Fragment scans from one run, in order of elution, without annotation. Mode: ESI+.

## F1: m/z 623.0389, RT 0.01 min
<masses>331.954 351.961 393.971 413.981 415.971 455.989 457.986 475.996 477.989 540.007 541.007 558.016 559.019 623.033</masses>
<heights>71 46 157 83 91 162 52 196 318 865 121 261 51 1000</heights>

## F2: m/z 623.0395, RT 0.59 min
<masses>331.958 351.962 393.972 413.978 415.975 455.985 457.983 475.997 477.988 540.007 541.006 558.017 623.032</masses>
<heights>72 85 148 101 100 122 57 122 389 889 146 299 1000</heights>

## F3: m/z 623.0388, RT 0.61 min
<masses>269.940 287.947 289.945 331.955 333.951 351.964 393.972 413.977 415.970 455.987 457.982 475.993 477.990 540.006 541.009 558.019 623.031</masses>
<heights>43 44 67 80 40 61 121 134 93 141 41 172 296 813 104 277 1000</heights>

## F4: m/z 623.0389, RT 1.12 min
<masses>269.939 331.957 333.952 351.958 353.956 393.972 413.980 415.974 455.988 475.996 477.991 540.008 541.012 558.016 623.031</masses>
<heights>38 56 36 50 34 148 48 106 109 135 304 697 102 184 1000</heights>

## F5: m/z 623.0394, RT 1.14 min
<masses>289.942 331.953 353.957 393.972 413.979 415.974 455.987 457.975 475.994 477.990 540.006 541.008 558.016 559.022 623.031</masses>
<heights>42 44 39 123 77 77 117 39 119 297 706 106 216 35 1000</heights>

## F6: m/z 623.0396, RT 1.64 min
<masses>269.940 289.943 291.939 331.957 351.964 391.977 393.971 413.977 415.974 455.986 457.990 475.996 477.988 478.997 540.006 541.012 558.018 559.025 623.031</masses>
<heights>39 49 35 62 46 36 174 70 122 102 63 151 344 35 822 62 236 41 1000</heights>

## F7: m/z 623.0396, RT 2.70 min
<masses>269.938 289.946 331.953 351.958 393.971 413.976 415.975 455.991 457.985 475.997 477.990 478.995 540.007 541.004 558.017 559.026 623.033</masses>
<heights>47 46 84 60 142 68 124 171 51 138 330 53 794 126 269 42 1000</heights>

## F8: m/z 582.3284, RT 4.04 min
<masses>64.980 454.858 582.321</masses>
<heights>46 46 1000</heights>

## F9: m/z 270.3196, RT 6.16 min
<masses>84.959 114.130 186.223 187.224 232.939 270.320</masses>
<heights>127 50 619 63 36 1000</heights>

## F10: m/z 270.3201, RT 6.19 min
<masses>102.131 112.994 156.893 170.014 184.207 185.209 186.222 187.228 270.316</masses>
<heights>71 26 34 24 56 33 580 68 1000</heights>

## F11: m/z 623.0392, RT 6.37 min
<masses>289.944 331.954 351.961 393.970 413.977 415.972 455.988 475.996 477.989 478.971 540.005 541.011 558.015 623.032</masses>
<heights>37 50 41 107 106 99 121 129 250 38 752 71 210 1000</heights>

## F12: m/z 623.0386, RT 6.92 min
<masses>125.992 291.937 331.952 351.958 373.970 393.972 413.979 415.973 455.985 457.989 475.996 477.989 478.986 540.008 541.006 558.017 623.033</masses>
<heights>55 45 68 81 70 192 139 86 112 63 179 378 57 903 96 321 1000</heights>

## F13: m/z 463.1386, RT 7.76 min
<masses>73.048 149.047 167.058 207.034 208.031 209.036 223.064 224.062 225.045 226.045 227.047 267.000 281.052 282.052 283.046 285.008 299.064 300.066 301.057 355.073 356.079 359.028</masses>
<heights>169 94 160 441 96 102 643 215 781 339 81 113 1000 274 223 115 901 335 155 150 89 66</heights>

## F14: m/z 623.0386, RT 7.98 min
<masses>125.990 311.949 331.959 351.966 393.974 411.985 413.979 415.976 455.986 475.995 477.990 540.007 541.015 558.015 559.025 602.028 623.030</masses>
<heights>54 55 48 52 86 41 62 157 118 109 281 731 122 239 41 49 1000</heights>

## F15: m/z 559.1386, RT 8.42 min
<masses>80.947 111.095 355.078 356.070 358.061 497.363 559.133</masses>
<heights>39 27 32 38 48 29 1000</heights>

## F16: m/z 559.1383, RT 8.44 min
<masses>91.059 102.916 216.925 224.062 226.058 226.952 267.125 268.003 281.052 282.046 283.051 299.055 301.059 321.127 357.072 358.076 375.114 559.131</masses>
<heights>12 12 24 16 16 20 12 12 12 16 16 12 11 11 26 19 12 1000</heights>

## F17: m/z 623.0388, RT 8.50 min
<masses>121.017 125.992 137.010 269.938 331.951 353.958 393.974 395.970 413.982 415.972 455.984 475.992 477.992 540.007 541.012 558.018 623.030</masses>
<heights>54 37 41 52 38 48 104 45 46 82 124 139 299 886 63 246 1000</heights>

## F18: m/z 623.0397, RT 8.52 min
<masses>121.014 287.948 289.951 331.957 351.962 393.969 413.974 415.969 455.988 457.981 475.998 477.989 478.987 540.006 541.016 558.013 559.032 623.033</masses>
<heights>66 38 43 48 65 80 81 65 88 59 171 265 50 783 109 214 45 1000</heights>

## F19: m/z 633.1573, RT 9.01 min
<masses>89.060 133.082 149.042 223.069 225.060 227.043 269.005 281.052 282.050 285.010 287.008 299.066 301.060 302.057 355.075 356.074 357.067 358.063 361.030 371.103 372.106 431.087</masses>
<heights>145 172 129 497 282 135 160 292 131 235 147 262 382 174 528 495 1000 241 223 160 198 217</heights>

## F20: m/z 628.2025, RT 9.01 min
<masses>73.047 121.013 207.034 223.064 224.062 225.042 267.002 281.051 283.049 285.010 299.059 341.016 342.023 355.070 356.072 357.065 358.071 359.030 371.100 373.101 429.090 430.091</masses>
<heights>146 116 124 574 87 91 131 280 63 332 151 91 66 1000 323 170 57 140 199 63 67 55</heights>

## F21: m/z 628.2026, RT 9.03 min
<masses>73.047 121.013 137.009 149.044 207.033 223.065 224.067 225.045 267.000 281.051 285.015 286.014 297.083 299.063 341.025 355.069 356.072 357.067 359.033 371.099 429.087 430.091</masses>
<heights>164 97 98 101 115 607 174 278 324 275 284 87 86 404 188 1000 325 208 172 112 107 74</heights>

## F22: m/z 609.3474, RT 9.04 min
<masses>73.047 149.044 223.066 266.996 281.048 285.009 286.009 299.064 341.025 355.071 356.070 357.071 359.032 371.095 372.104 429.091 607.332 609.339</masses>
<heights>59 35 147 81 60 114 69 95 39 321 115 58 64 112 74 39 55 1000</heights>

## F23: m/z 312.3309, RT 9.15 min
<masses>69.071 83.087 85.100 88.076 97.102 100.077 102.092 121.102 186.184</masses>
<heights>676 511 436 857 714 684 1000 647 436</heights>

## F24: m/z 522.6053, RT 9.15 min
<masses>507.419</masses>
<heights>1000</heights>

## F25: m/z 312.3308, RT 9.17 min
<masses>74.060 83.085 88.075 97.101 102.093 121.102 130.124 200.199 228.231 237.112 312.327</masses>
<heights>35 42 107 46 104 53 41 33 39 36 1000</heights>

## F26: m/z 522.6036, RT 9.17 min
<masses>80.950 270.320 275.178 439.311 507.420 522.596</masses>
<heights>45 39 43 37 37 1000</heights>

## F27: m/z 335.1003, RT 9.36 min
<masses>69.071 81.071 83.086 93.071 95.086 97.066 97.102 107.086 111.081 111.116 114.092 121.102 125.097 128.107 135.118 139.112 149.134 153.128 156.139 163.148 303.305 321.317</masses>
<heights>506 371 1000 364 501 377 745 465 567 373 472 321 306 560 694 253 461 266 340 285 509 337</heights>

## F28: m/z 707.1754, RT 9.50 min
<masses>299.063 355.068 356.081 357.068 431.082 445.122 644.590 704.491</masses>
<heights>379 1000 411 854 368 465 368 308</heights>

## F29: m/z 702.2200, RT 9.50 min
<masses>73.047 223.064 224.067 266.997 281.050 282.059 285.016 286.007 297.081 299.060 300.066 341.020 355.069 356.071 357.070 359.029 361.029 371.097 372.104 373.100 429.090 430.088</masses>
<heights>64 213 131 84 103 66 63 89 128 222 55 152 1000 275 200 279 51 178 115 60 202 83</heights>

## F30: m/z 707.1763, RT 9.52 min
<masses>73.047 223.065 224.064 225.063 281.050 287.009 299.065 300.060 342.016 343.015 355.069 356.072 357.067 358.070 359.028 360.033 361.025 371.100 373.096 429.088 430.090 431.089</masses>
<heights>224 497 264 351 193 225 365 191 210 320 727 630 1000 422 215 305 220 326 328 227 194 227</heights>

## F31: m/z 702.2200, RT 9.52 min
<masses>73.047 149.045 223.065 224.065 266.999 281.051 285.013 297.082 299.061 300.063 341.018 342.018 355.069 356.071 357.067 359.030 360.026 371.101 372.103 429.088 430.088 445.119</masses>
<heights>84 100 405 77 98 249 103 146 290 151 239 74 1000 291 229 258 124 399 104 307 91 73</heights>

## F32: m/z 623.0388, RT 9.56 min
<masses>121.014 137.009 153.002 242.849 289.944 291.941 311.947 329.957 331.954 351.961 353.958 391.310 393.970 413.978 415.973 455.986 457.983 475.996 477.985 540.004 541.007 558.015</masses>
<heights>145 60 45 45 52 77 70 78 66 58 59 65 179 76 111 188 48 253 369 1000 123 319</heights>

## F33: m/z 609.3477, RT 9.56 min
<masses>137.057 221.118 355.068 419.205 607.322 609.339</masses>
<heights>25 25 44 28 37 1000</heights>

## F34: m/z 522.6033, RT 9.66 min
<masses>181.084 195.101 223.094 265.107 270.315 298.342 439.306 522.599</masses>
<heights>43 35 62 55 75 56 43 1000</heights>

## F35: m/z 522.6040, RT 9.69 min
<masses>246.983 266.105 270.312 507.414 522.596</masses>
<heights>40 40 57 118 1000</heights>

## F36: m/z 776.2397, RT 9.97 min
<masses>223.064 224.068 267.001 281.049 282.052 297.081 299.062 300.065 341.017 355.069 356.070 357.070 358.070 359.029 371.102 372.098 373.077 415.037 429.087 430.090 445.120 503.106</masses>
<heights>265 82 59 215 76 84 169 94 92 1000 344 250 76 167 441 137 63 65 265 115 177 112</heights>

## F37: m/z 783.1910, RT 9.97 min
<masses>181.083 300.070 317.191 343.020 357.070 372.113 373.093 449.126 525.852 663.442 665.573 666.559 668.574 697.503 698.500 779.540 781.182 781.396 781.624 783.183</masses>
<heights>20 25 24 29 41 24 41 27 22 24 44 66 25 22 22 21 1000 21 25 554</heights>

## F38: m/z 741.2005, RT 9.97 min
<masses>73.046 147.066 149.045 167.055 207.031 221.085 225.043 239.097 281.052 283.049 299.062 300.061 326.968 341.014 355.070 356.068 359.027 360.028 415.034 416.039 429.084 503.116</masses>
<heights>158 345 338 157 217 246 143 205 1000 147 911 226 158 303 469 134 524 257 396 161 263 128</heights>

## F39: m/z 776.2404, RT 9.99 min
<masses>223.064 224.066 225.046 267.002 281.051 297.082 299.062 341.015 355.069 356.069 357.067 358.067 359.028 360.028 371.100 372.100 373.100 429.088 430.088 431.084 445.116 503.105</masses>
<heights>265 67 62 69 200 176 263 142 1000 374 198 66 193 82 518 186 114 322 105 70 151 96</heights>

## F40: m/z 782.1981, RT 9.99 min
<masses>223.065 224.063 266.999 297.082 299.062 343.014 355.069 356.072 357.069 358.070 359.029 359.066 361.022 371.104 372.102 373.099 374.100 375.089 429.096 430.089 431.086 432.085</masses>
<heights>238 227 148 145 454 256 754 632 1000 239 238 180 240 223 215 513 247 206 227 194 312 191</heights>

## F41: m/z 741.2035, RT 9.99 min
<masses>73.048 147.066 149.044 221.087 225.043 239.096 281.051 282.050 299.061 300.064 301.061 341.019 342.019 355.068 356.069 359.030 360.030 415.035 416.039 417.029 429.086 503.106</masses>
<heights>173 443 394 372 241 299 932 340 1000 272 271 399 270 376 224 598 210 662 195 182 237 162</heights>

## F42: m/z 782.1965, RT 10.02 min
<masses>223.067 224.063 299.052 300.067 341.019 343.008 355.071 356.071 357.074 358.064 360.032 361.029 371.102 372.101 373.106 429.082 430.088 431.083 433.074 665.568 666.561 782.188</masses>
<heights>158 72 71 70 61 58 145 130 161 119 63 120 67 117 100 63 60 70 60 89 61 1000</heights>

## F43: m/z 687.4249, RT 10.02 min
<masses>121.010 123.079 137.009 179.111 342.018 391.311 522.344 643.589 685.339 685.435</masses>
<heights>139 170 178 130 128 196 146 163 172 1000</heights>

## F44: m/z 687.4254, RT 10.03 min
<masses>153.004 373.304 391.302 392.305 465.233 643.583 644.593 685.434 685.595 685.640</masses>
<heights>234 182 293 182 106 122 169 1000 119 236</heights>

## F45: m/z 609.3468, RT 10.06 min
<masses>212.241 221.086 255.121 309.129 607.320 607.406</masses>
<heights>358 473 376 382 1000 364</heights>

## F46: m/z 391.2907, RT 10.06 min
<masses>149.019 223.062 235.130 263.004 333.158 333.207 335.148 335.182 337.163 389.192 389.266</masses>
<heights>460 504 504 460 591 452 548 569 745 1000 715</heights>

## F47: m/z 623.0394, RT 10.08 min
<masses>121.016 137.008 274.931 289.940 331.945 352.943 393.967 394.974 413.979 415.975 455.987 457.980 475.994 477.984 540.005 541.005 558.015 602.034 623.031</masses>
<heights>60 61 47 64 53 56 157 44 82 67 133 63 117 337 800 111 256 38 1000</heights>

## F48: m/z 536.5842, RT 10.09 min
<masses>183.064 266.999 281.294 282.280 283.271 284.300 285.009 299.308 300.307 307.101 356.074 363.169 477.247 497.272 533.354 534.587</masses>
<heights>230 387 277 1000 179 270 217 440 186 195 239 349 189 387 179 658</heights>

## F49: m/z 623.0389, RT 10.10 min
<masses>121.014 137.007 289.940 291.937 331.958 332.938 354.934 371.962 373.964 393.971 395.980 413.975 415.977 455.990 475.991 477.987 478.972 540.003 541.009 558.016 559.015</masses>
<heights>84 75 64 47 48 48 56 63 55 195 78 114 96 93 168 290 66 1000 158 372 66</heights>

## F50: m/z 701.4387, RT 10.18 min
<masses>189.170 355.072 359.030 373.092 415.141 429.088 699.398 699.560</masses>
<heights>241 1000 351 392 282 245 249 302</heights>

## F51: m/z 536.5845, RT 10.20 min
<masses>223.096 265.108 266.997 279.124 281.297 282.278 283.278 284.298 299.303 309.103 363.173 419.233 534.564 534.596</masses>
<heights>106 122 285 189 197 1000 177 166 143 102 537 164 101 117</heights>

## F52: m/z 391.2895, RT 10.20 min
<masses>154.015 178.095 219.097 221.104 224.935 333.170 389.197 391.285</masses>
<heights>413 464 775 421 826 609 1000 804</heights>

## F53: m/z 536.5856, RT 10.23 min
<masses>123.081 225.043 281.295 282.278 283.283 284.303 285.017 299.060 299.303 307.105 312.322 355.070 363.168 492.532 494.570 533.377 534.596</masses>
<heights>121 156 108 1000 340 211 94 118 290 274 103 140 266 100 185 174 145</heights>

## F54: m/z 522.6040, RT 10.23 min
<masses>225.104 237.113 461.282</masses>
<heights>910 1000 974</heights>

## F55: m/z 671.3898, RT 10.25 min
<masses>73.047 97.066 142.124 237.112 255.120 303.308 321.311 338.345 339.229 339.350 340.234 440.243 507.418 653.477 669.329 669.520 671.383</masses>
<heights>51 42 65 61 46 60 97 354 175 62 82 44 154 49 56 505 1000</heights>

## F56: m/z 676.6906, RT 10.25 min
<masses>83.086 86.058 123.040 124.086 149.132 213.204 303.301 321.313 338.342 339.145 339.346 340.353 673.391 673.550 674.390</masses>
<heights>57 62 70 63 52 53 89 231 1000 79 304 61 120 73 54</heights>

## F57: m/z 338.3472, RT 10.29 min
<masses>69.070 71.086 79.055 81.070 83.086 86.061 93.070 95.086 97.065 97.102 100.076 107.087 109.102 111.080 111.116 114.092 121.102 125.097 128.108 135.117 139.111 149.132</masses>
<heights>1000 252 316 419 1000 439 524 877 597 831 488 576 293 536 245 424 477 254 365 630 180 476</heights>

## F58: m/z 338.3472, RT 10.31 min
<masses>67.054 69.070 79.054 81.070 83.086 86.060 93.070 95.086 97.065 97.101 100.076 107.086 109.101 111.081 111.119 114.091 121.101 125.097 135.117 139.111 149.133 296.332</masses>
<heights>161 694 182 306 1000 174 698 831 425 838 332 558 330 293 161 276 496 200 485 157 277 215</heights>

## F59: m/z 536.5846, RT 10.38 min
<masses>173.080 207.033 237.113 281.294 282.278 283.282 284.297 285.009 285.305 291.158 299.304 307.108 308.108 311.289 312.321 313.326 356.076 363.170 365.168 481.255 494.562 533.342</masses>
<heights>71 68 71 180 1000 187 250 99 86 85 76 228 87 80 241 79 93 263 114 101 170 109</heights>

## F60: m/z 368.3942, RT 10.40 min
<masses>73.047 79.054 81.070 83.084 85.099 86.062 88.076 95.086 97.064 102.092 116.108 121.064 163.074 179.105 237.110 251.090</masses>
<heights>253 258 275 382 335 326 1000 408 266 704 442 262 258 296 279 275</heights>

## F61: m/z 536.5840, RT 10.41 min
<masses>236.913 264.270 281.050 281.308 282.279 283.283 284.291 286.008 299.063 299.306 307.109 312.327 335.215 337.168 355.065 363.170 494.558 495.570 497.270 534.600</masses>
<heights>89 78 100 78 1000 240 255 99 98 180 219 371 96 78 140 326 164 102 92 240</heights>

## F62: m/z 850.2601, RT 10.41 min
<masses>223.064 281.050 285.011 297.081 298.083 299.062 341.020 355.069 356.071 357.071 359.026 360.027 371.100 372.102 373.096 429.088 430.090 431.085 445.119 446.123 447.117 503.100</masses>
<heights>191 122 66 180 75 150 136 1000 363 142 110 55 654 280 94 275 134 88 184 93 67 54</heights>

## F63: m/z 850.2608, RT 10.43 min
<masses>223.064 281.050 285.009 297.083 299.063 300.060 341.019 355.069 356.069 357.067 358.067 359.029 360.027 371.100 372.100 373.097 429.088 430.088 431.085 445.117 446.117 447.114</masses>
<heights>260 165 65 129 193 55 160 1000 428 193 50 166 72 618 276 141 291 142 93 209 99 69</heights>

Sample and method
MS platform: maXis
This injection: run type: blank
Study: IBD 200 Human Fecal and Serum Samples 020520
